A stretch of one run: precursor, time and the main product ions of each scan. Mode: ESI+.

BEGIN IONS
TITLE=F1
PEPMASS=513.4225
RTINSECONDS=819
189.089 4
233.143 3
254.296 4
267.153 4
267.306 4
334.388 4
466.392 4
498.401 5
511.366 4
513.422 100
END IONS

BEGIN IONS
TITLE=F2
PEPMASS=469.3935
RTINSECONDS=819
110.096 4
208.208 4
231.145 3
233.061 4
250.255 4
427.289 5
450.289 4
466.542 6
467.539 3
469.395 100
END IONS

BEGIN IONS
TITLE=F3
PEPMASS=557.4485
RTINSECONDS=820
256.273 20
266.286 19
270.283 27
271.288 14
284.300 29
386.339 20
520.503 16
536.543 16
540.532 14
557.448 100
END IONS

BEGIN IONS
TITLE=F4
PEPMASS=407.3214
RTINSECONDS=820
151.077 24
167.995 17
185.020 14
203.187 14
319.264 22
321.146 14
360.335 18
361.346 14
405.179 13
407.324 100
END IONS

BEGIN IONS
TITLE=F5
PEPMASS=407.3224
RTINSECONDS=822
123.988 4
124.090 4
166.067 4
177.810 4
187.152 3
319.267 23
320.270 6
321.275 3
360.325 5
407.322 100
END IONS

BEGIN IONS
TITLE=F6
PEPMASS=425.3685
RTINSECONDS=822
93.073 4
111.126 4
121.062 6
165.090 8
191.112 4
193.029 4
213.075 4
282.227 4
423.329 4
425.369 100
END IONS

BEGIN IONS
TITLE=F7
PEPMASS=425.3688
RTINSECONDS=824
109.102 9
137.068 13
169.024 11
174.994 12
185.010 10
187.037 9
189.171 9
274.197 8
423.335 14
425.370 100
END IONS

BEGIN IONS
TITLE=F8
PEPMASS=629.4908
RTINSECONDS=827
237.238 10
265.169 8
293.185 9
333.200 9
335.220 9
349.241 10
350.245 8
627.455 25
627.490 26
629.489 100
END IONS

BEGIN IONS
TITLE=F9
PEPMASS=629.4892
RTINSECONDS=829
94.052 9
321.196 9
335.225 9
349.216 9
349.243 16
350.231 9
351.257 13
436.105 10
627.486 14
629.495 100
END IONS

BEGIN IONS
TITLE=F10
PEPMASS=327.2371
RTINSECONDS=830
115.966 14
153.051 10
192.876 15
194.874 16
221.875 12
222.874 11
233.906 16
238.888 14
285.302 15
327.236 100
END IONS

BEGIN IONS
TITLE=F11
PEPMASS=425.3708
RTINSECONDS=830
107.091 19
109.105 23
121.104 22
137.098 17
164.082 35
165.095 100
166.098 22
171.003 17
205.130 17
425.373 82
END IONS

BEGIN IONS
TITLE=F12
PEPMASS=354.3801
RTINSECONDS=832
101.084 4
144.144 4
177.019 5
198.156 4
219.118 4
228.238 4
284.299 34
285.301 6
286.307 7
354.380 100
END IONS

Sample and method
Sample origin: Homo sapiens
Instrument: maXis
Study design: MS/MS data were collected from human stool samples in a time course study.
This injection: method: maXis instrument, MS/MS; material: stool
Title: Human Stool Study from Human Stool
